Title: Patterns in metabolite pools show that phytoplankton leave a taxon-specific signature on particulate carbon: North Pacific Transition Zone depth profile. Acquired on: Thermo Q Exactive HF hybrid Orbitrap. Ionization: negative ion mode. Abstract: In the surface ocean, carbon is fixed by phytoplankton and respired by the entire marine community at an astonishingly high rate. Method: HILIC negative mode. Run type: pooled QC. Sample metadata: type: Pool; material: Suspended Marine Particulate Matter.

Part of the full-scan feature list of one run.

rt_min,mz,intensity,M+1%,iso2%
0.85,103.039,1.2e6,-,-
0.88,106.040,1.7e6,-,-
0.91,114.935,3.0e6,3,46
0.91,283.265,1.4e6,-,-
0.97,106.040,2.6e6,-,-
1.04,114.935,2.8e6,-,-
1.07,106.040,2.9e6,-,-
1.07,83.024,1.5e6,-,-
1.07,109.040,6.4e5,-,-
1.07,107.035,5.8e5,-,-
1.07,82.040,5.0e5,-,-
1.11,60.983,1.0e6,-,-
1.17,60.870,6.6e5,-,-
1.19,94.980,2.5e6,-,-
1.25,116.934,1.3e6,-,-
1.28,60.967,1.3e6,-,-
1.28,61.017,1.1e6,-,-
1.34,60.983,9.3e5,-,-
1.36,114.935,2.9e6,-,-
1.45,106.040,1.4e6,-,-
1.55,293.177,7.3e5,-,-
1.58,106.040,2.8e6,-,-
1.58,83.024,8.9e5,-,-
1.58,109.040,5.3e5,-,-
1.60,333.208,1.5e6,22,-
1.62,61.017,1.2e6,-,-
1.63,171.139,1.5e6,-,-
1.63,60.983,8.9e5,-,-
1.63,162.982,6.5e5,-,-
1.65,114.935,3.0e6,-,-
1.65,186.155,1.4e6,-,-
1.65,60.870,7.5e5,-,-
1.68,172.139,2.7e6,12,-
1.68,372.245,6.3e5,27,-
1.69,157.123,8.6e6,10,-
1.69,106.040,1.7e6,-,-
1.71,61.115,7.8e5,-,-
1.75,356.250,7.6e5,32,-
1.77,143.107,2.9e6,11,-
1.83,114.935,2.9e6,-,-
1.83,106.040,2.3e6,-,-
1.83,60.983,9.4e5,-,-
1.86,116.934,1.3e6,-,-
1.90,129.091,1.3e6,-,-
1.92,114.935,2.8e6,-,-
1.92,61.115,8.1e5,-,-
1.92,171.102,5.3e5,-,-
1.94,94.980,2.5e6,-,-
1.94,60.870,7.7e5,-,-
1.97,106.040,1.2e6,-,-
2.01,60.870,7.9e5,-,-
2.01,383.097,5.3e5,-,-
2.04,60.967,1.1e6,-,-
2.07,94.980,2.4e6,-,-
2.09,60.983,9.9e5,-,-
2.13,115.076,3.9e6,9,-
2.13,138.019,7.1e5,-,-
2.15,114.935,3.0e6,-,-
2.15,116.934,1.4e6,-,-
2.18,60.983,1.1e6,-,-
2.20,60.983,8.6e5,-,-
2.20,60.869,5.6e5,-,-
2.23,106.040,1.2e6,-,-
2.24,60.008,2.8e6,-,-
2.24,163.076,6.5e5,-,-
2.26,91.021,7.1e6,3,4
2.27,199.097,6.2e5,-,-
2.29,61.115,7.1e5,-,-
2.30,237.125,7.5e5,16,-
2.32,103.039,2.0e6,-,-
2.32,101.060,1.4e6,-,-
2.33,209.045,7.2e5,-,-
2.37,61.115,8.8e5,-,-
2.40,121.029,8.1e5,-,-
2.40,87.044,5.8e5,-,-
2.46,60.870,7.2e5,-,-
2.50,114.935,1.9e6,-,-
2.50,75.008,9.8e5,-,-
2.52,60.983,1.1e6,-,-
2.53,61.002,5.4e5,-,-
2.58,60.967,1.5e6,-,-
2.64,60.870,6.6e5,-,-
2.68,114.935,2.9e6,-,-
2.70,60.983,1.0e6,-,-
2.73,61.115,7.4e5,-,-
2.75,106.040,2.0e6,-,-
2.75,83.024,1.0e6,-,-
2.79,61.017,1.2e6,-,-
2.84,124.991,1.2e6,-,-
2.84,96.959,6.7e5,-,-
2.91,60.967,1.3e6,-,-
2.91,61.018,5.1e5,-,-
2.93,60.983,1.0e6,-,-
3.00,60.983,8.5e5,-,-
3.02,61.017,9.6e5,-,-
3.03,60.967,1.0e6,-,-
3.06,114.935,3.4e6,5,-
3.16,60.870,8.5e5,-,-
3.17,94.980,2.3e6,-,-
3.19,103.039,1.2e6,-,-
